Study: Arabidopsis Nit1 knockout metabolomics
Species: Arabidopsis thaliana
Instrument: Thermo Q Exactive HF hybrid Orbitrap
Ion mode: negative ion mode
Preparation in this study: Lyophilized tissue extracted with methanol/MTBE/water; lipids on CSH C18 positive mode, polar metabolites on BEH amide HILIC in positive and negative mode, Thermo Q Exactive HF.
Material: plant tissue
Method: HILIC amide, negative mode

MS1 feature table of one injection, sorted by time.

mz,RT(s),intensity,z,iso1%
259.057,572,4.0e5,-,-
115.003,573,2.4e6,1,5
147.029,573,2.1e6,1,6
128.034,573,2.1e6,-,-
151.006,573,1.2e6,-,-
294.083,573,1.0e6,1,12
271.105,573,3.4e5,-,-
241.047,573,2.8e5,-,-
78.958,574,6.8e5,-,-
519.053,574,3.1e5,1,22
135.029,575,1.2e6,-,-
149.008,575,3.3e5,-,-
289.033,576,2.0e6,1,8
202.119,576,2.9e5,1,11
422.088,577,1.4e6,1,17
260.089,577,4.7e5,1,14
459.136,577,4.0e5,1,16
151.006,577,9.2e5,-,-
404.105,579,8.4e5,1,12
387.115,579,4.6e5,1,14
112.984,579,5.2e5,-,-
342.088,579,5.1e5,-,-
89.023,579,3.8e5,-,-
129.018,580,8.6e5,-,-
357.104,580,4.5e5,1,13
288.084,580,4.4e5,-,-
662.104,581,6.2e5,1,25
540.054,581,3.4e5,1,22
325.078,581,4.5e5,1,14
135.029,582,1.2e6,1,5
207.014,582,3.1e5,-,-
129.018,582,1.0e6,-,-
231.932,582,6.6e5,-,-
319.031,582,5.5e5,1,12
301.020,582,4.9e5,1,13
111.008,582,4.0e5,1,5
455.082,582,3.6e5,-,-
453.066,582,3.1e5,1,14
418.084,582,2.8e5,1,13
357.000,583,1.3e6,1,8
615.119,583,1.1e6,1,19
399.046,583,8.2e5,1,12
322.018,583,7.8e5,1,9
481.061,583,6.5e5,1,15
78.958,583,4.8e5,-,-
335.158,583,4.0e5,-,-
500.102,584,3.8e5,1,22
275.125,584,2.8e5,1,13
355.089,584,2.2e6,1,14
593.090,585,2.2e6,1,20
83.265,585,4.3e5,-,-
447.004,586,3.9e6,1,11
667.127,586,2.6e6,1,21
372.967,586,1.4e6,1,8
469.033,586,6.4e5,1,13
334.975,586,4.3e6,1,8
114.932,586,3.9e6,-,-
322.975,586,8.9e5,1,7
113.935,586,6.7e5,-,-
308.996,586,6.6e5,-,-
375.018,586,5.5e5,-,-
320.959,586,3.3e5,-,-
414.965,587,2.9e5,-,-
101.023,588,7.0e5,-,-
269.055,588,3.2e6,1,8
132.029,589,9.6e5,-,-
129.018,589,9.4e5,1,6
643.174,589,7.6e5,1,25
209.030,590,3.7e6,1,7
606.076,590,2.4e6,1,22
203.019,590,9.3e5,1,7
89.023,590,4.1e5,-,-
111.008,590,4.0e5,-,-
179.019,590,3.1e5,-,-
159.029,590,2.9e5,-,-
357.104,590,2.7e5,-,-
261.073,590,1.2e6,1,11
260.125,590,6.8e5,-,-
146.965,590,6.5e5,-,-
112.984,590,4.8e5,-,-
289.116,591,9.6e5,-,-
318.998,591,1.1e6,-,-
97.963,592,8.2e5,-,-
198.927,592,5.1e5,-,-
97.222,592,4.4e5,-,-
96.696,592,4.4e5,-,-
100.959,592,3.1e5,-,-
98.972,592,2.7e5,-,-
213.078,592,3.6e5,-,-
97.958,593,3.9e6,-,-
198.918,593,6.7e5,-,-
98.136,593,5.6e5,-,-
95.803,593,5.5e5,-,-
178.912,593,4.3e5,-,-
259.840,593,3.9e5,-,-
191.644,593,3.4e5,-,-
549.054,593,3.3e5,-,-
198.295,593,3.3e5,-,-
216.909,593,3.1e6,-,-
101.023,593,1.1e6,-,-
